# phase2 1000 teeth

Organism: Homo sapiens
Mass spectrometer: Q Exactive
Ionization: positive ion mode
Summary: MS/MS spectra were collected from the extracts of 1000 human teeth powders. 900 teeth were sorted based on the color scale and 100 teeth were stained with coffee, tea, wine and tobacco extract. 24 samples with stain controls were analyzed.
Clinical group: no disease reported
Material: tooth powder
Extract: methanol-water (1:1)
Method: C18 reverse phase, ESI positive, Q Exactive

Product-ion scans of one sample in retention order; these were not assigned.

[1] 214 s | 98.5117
{"mass_to_charge": [77.999, 81.045, 81.070, 87.004, 90.947, 96.009],
 "int": [5, 3, 4, 100, 16, 10]}

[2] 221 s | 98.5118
{"mass_to_charge": [77.999, 79.054, 81.044, 81.070, 87.004, 90.948, 94.074, 96.009],
 "int": [7, 4, 4, 8, 100, 18, 4, 6]}

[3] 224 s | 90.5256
{"mass_to_charge": [79.018, 88.023],
 "int": [100, 77]}

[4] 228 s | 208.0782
{"mass_to_charge": [84.960, 102.970, 120.981, 125.986, 143.996, 162.007, 166.032, 192.046, 193.055, 208.079],
 "int": [39, 9, 5, 8, 23, 2, 2, 2, 2, 100]}

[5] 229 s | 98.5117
{"mass_to_charge": [77.999, 81.045, 81.070, 87.004, 90.948, 96.009],
 "int": [12, 4, 4, 100, 16, 7]}

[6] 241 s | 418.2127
{"mass_to_charge": [91.054, 239.083, 326.151, 418.213],
 "int": [58, 2, 50, 100]}

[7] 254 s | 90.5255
{"mass_to_charge": [79.018, 81.964, 88.023],
 "int": [100, 17, 39]}

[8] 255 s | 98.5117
{"mass_to_charge": [77.999, 81.070, 87.004, 90.947, 91.029, 96.009],
 "int": [5, 4, 100, 11, 3, 7]}

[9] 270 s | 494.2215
{"mass_to_charge": [91.054, 116.107, 125.015, 282.124, 315.070, 366.183, 368.198, 374.187, 402.143, 458.244],
 "int": [100, 5, 2, 12, 2, 11, 3, 19, 46, 5]}

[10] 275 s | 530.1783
{"mass_to_charge": [91.054, 116.107, 125.015, 134.096, 386.145, 402.142, 404.156, 438.117, 494.213, 530.179],
 "int": [36, 3, 2, 1, 2, 3, 1, 13, 2, 100]}

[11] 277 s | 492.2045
{"mass_to_charge": [91.054, 116.107, 356.217, 364.167, 366.181, 389.206, 400.143, 456.226, 492.206],
 "int": [66, 2, 2, 18, 2, 4, 19, 3, 100]}

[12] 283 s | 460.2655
{"mass_to_charge": [91.054, 107.085, 113.059, 119.085, 133.064, 135.080, 263.127, 281.138, 368.198, 460.260],
 "int": [24, 8, 6, 100, 42, 27, 6, 10, 16, 69]}

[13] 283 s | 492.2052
{"mass_to_charge": [91.054, 92.026, 94.023, 125.015, 364.167, 366.182, 400.144, 400.206, 456.229, 492.206],
 "int": [55, 1, 1, 2, 27, 2, 23, 5, 3, 100]}

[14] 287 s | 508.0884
{"mass_to_charge": [91.054, 92.026, 94.023, 203.002, 204.999, 217.989, 335.072, 337.069, 472.113, 508.090],
 "int": [8, 93, 25, 8, 3, 2, 21, 23, 8, 100]}

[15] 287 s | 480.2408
{"mass_to_charge": [91.054, 116.107, 301.111, 352.203, 388.179, 444.265, 480.242],
 "int": [43, 2, 1, 13, 30, 2, 100]}

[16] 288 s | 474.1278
{"mass_to_charge": [91.054, 92.026, 94.023, 217.018, 219.015, 301.111, 303.108, 382.214, 405.159, 474.130],
 "int": [9, 80, 27, 2, 3, 30, 32, 7, 2, 100]}

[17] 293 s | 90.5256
{"mass_to_charge": [77.074, 79.018, 88.004, 88.023],
 "int": [28, 100, 39, 29]}

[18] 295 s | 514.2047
{"mass_to_charge": [91.054, 116.107, 125.015, 335.074, 350.188, 386.163, 388.180, 422.140, 478.216, 514.200],
 "int": [45, 2, 4, 2, 3, 5, 3, 26, 4, 100]}

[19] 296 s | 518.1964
{"mass_to_charge": [91.054, 92.057, 127.012, 146.981, 313.273, 339.067, 388.162, 426.135, 459.247, 518.198],
 "int": [39, 2, 2, 4, 2, 2, 3, 27, 3, 100]}

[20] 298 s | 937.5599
{"mass_to_charge": [91.054, 354.218, 446.281],
 "int": [11, 21, 100]}

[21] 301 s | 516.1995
{"mass_to_charge": [91.054, 337.069, 386.164, 388.161, 424.137, 516.200],
 "int": [41, 2, 3, 6, 31, 100]}

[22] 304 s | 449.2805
{"mass_to_charge": [91.054, 92.057, 116.107, 269.148, 270.150, 337.155, 356.216, 357.219, 449.281],
 "int": [25, 9, 1, 1, 1, 1, 10, 28, 100]}

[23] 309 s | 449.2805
{"mass_to_charge": [91.054, 92.057, 116.107, 269.147, 270.150, 356.216, 357.219, 449.282],
 "int": [24, 9, 1, 1, 1, 10, 28, 100]}

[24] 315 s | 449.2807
{"mass_to_charge": [91.054, 92.057, 116.107, 269.147, 270.150, 356.216, 357.219, 449.281],
 "int": [26, 9, 1, 1, 1, 9, 27, 100]}

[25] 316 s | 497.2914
{"mass_to_charge": [91.054, 104.107, 184.072, 355.223, 357.219, 390.176, 391.179, 405.229, 461.207, 497.290],
 "int": [45, 2, 3, 5, 5, 2, 6, 41, 4, 100]}

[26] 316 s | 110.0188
{"mass_to_charge": [77.999, 87.004, 90.947, 96.009],
 "int": [9, 100, 4, 9]}

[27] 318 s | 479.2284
{"mass_to_charge": [86.060, 89.059, 91.054, 92.057, 299.094, 300.098, 386.164, 387.167, 388.179, 479.229],
 "int": [1, 1, 19, 6, 1, 2, 8, 24, 3, 100]}

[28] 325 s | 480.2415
{"mass_to_charge": [91.054, 125.015, 301.111, 354.219, 388.179, 480.242],
 "int": [31, 2, 4, 2, 41, 100]}

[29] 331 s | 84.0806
{"mass_to_charge": [78.615, 84.081],
 "int": [5, 100]}

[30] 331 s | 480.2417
{"mass_to_charge": [89.060, 91.054, 121.064, 125.015, 133.085, 177.090, 301.111, 354.219, 388.179, 480.241],
 "int": [1, 35, 1, 2, 1, 1, 3, 2, 39, 100]}

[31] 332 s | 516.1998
{"mass_to_charge": [91.054, 113.083, 125.015, 127.012, 134.096, 303.108, 354.219, 388.180, 390.177, 516.200],
 "int": [19, 4, 70, 34, 3, 4, 4, 48, 100, 90]}

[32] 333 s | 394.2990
{"mass_to_charge": [83.085, 89.059, 155.025, 184.205, 217.062, 322.346, 358.323, 376.086, 394.299],
 "int": [3, 3, 4, 4, 3, 30, 75, 3, 100]}

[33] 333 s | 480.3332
{"mass_to_charge": [89.059, 91.054, 125.015, 134.096, 301.111, 354.218, 388.179],
 "int": [2, 89, 3, 2, 9, 3, 100]}

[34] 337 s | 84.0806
{"mass_to_charge": [84.044, 84.081],
 "int": [100, 58]}

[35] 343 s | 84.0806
{"mass_to_charge": [84.044, 84.056, 84.081],
 "int": [100, 16, 75]}

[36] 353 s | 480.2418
{"mass_to_charge": [91.054, 125.015, 133.085, 301.112, 313.111, 336.130, 354.217, 388.179, 420.224, 480.242],
 "int": [14, 1, 1, 1, 1, 1, 1, 19, 4, 100]}

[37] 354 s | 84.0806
{"mass_to_charge": [84.044, 84.055, 84.064, 84.081],
 "int": [100, 13, 15, 79]}

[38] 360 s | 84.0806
{"mass_to_charge": [77.706, 84.081],
 "int": [5, 100]}

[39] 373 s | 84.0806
{"mass_to_charge": [79.875, 84.081],
 "int": [3, 100]}

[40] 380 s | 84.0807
{"mass_to_charge": [84.044, 84.056, 84.064, 84.081],
 "int": [100, 21, 19, 97]}

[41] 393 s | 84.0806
{"mass_to_charge": [82.059, 84.081],
 "int": [4, 100]}

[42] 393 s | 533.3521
{"mass_to_charge": [263.046, 309.278, 319.108, 320.111, 375.171, 376.175, 431.234, 432.237, 488.299, 533.352],
 "int": [17, 25, 30, 29, 42, 100, 14, 49, 36, 39]}

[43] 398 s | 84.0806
{"mass_to_charge": [84.044, 84.056, 84.064, 84.081, 84.107],
 "int": [88, 34, 26, 100, 5]}

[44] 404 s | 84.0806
{"mass_to_charge": [84.044, 84.055, 84.064, 84.081],
 "int": [64, 24, 22, 100]}

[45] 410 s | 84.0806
{"mass_to_charge": [76.081, 84.081],
 "int": [3, 100]}

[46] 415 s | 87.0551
{"mass_to_charge": [87.055, 87.063, 87.091, 87.100],
 "int": [100, 25, 17, 3]}

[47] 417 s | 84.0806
{"mass_to_charge": [84.044, 84.056, 84.063, 84.081],
 "int": [45, 21, 27, 100]}

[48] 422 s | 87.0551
{"mass_to_charge": [87.055, 87.063, 87.091, 87.100],
 "int": [100, 19, 13, 2]}

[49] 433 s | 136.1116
{"mass_to_charge": [91.054, 136.112],
 "int": [100, 28]}

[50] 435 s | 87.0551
{"mass_to_charge": [78.606, 87.055],
 "int": [3, 100]}

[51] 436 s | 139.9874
{"mass_to_charge": [98.060, 98.071, 98.961, 112.087, 116.972, 122.071, 123.055, 139.987],
 "int": [2, 3, 4, 3, 100, 3, 4, 4]}

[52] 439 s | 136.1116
{"mass_to_charge": [91.054, 136.112],
 "int": [100, 27]}

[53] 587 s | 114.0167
{"mass_to_charge": [81.996, 90.948, 91.001, 100.006],
 "int": [20, 6, 100, 4]}

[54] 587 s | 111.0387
{"mass_to_charge": [78.999, 79.018, 87.004, 88.004, 97.009],
 "int": [2, 4, 6, 100, 41]}

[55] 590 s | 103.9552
{"mass_to_charge": [77.897, 81.014, 86.060, 90.019, 91.994, 91.999, 97.008, 103.956],
 "int": [4, 100, 74, 34, 4, 31, 10, 5]}

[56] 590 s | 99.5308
{"mass_to_charge": [79.018, 82.029, 82.065, 83.086, 87.004, 88.004, 90.948, 91.948, 96.009, 97.009],
 "int": [11, 2, 3, 3, 26, 100, 17, 3, 2, 46]}

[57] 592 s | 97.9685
{"mass_to_charge": [77.999, 86.006, 87.004, 90.948, 96.009],
 "int": [9, 10, 100, 30, 8]}

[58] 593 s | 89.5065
{"mass_to_charge": [77.999, 87.004],
 "int": [10, 100]}

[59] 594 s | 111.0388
{"mass_to_charge": [78.999, 79.018, 83.060, 87.004, 88.004, 90.947, 94.029, 97.009, 99.013, 106.015],
 "int": [3, 9, 3, 25, 100, 3, 4, 52, 3, 3]}
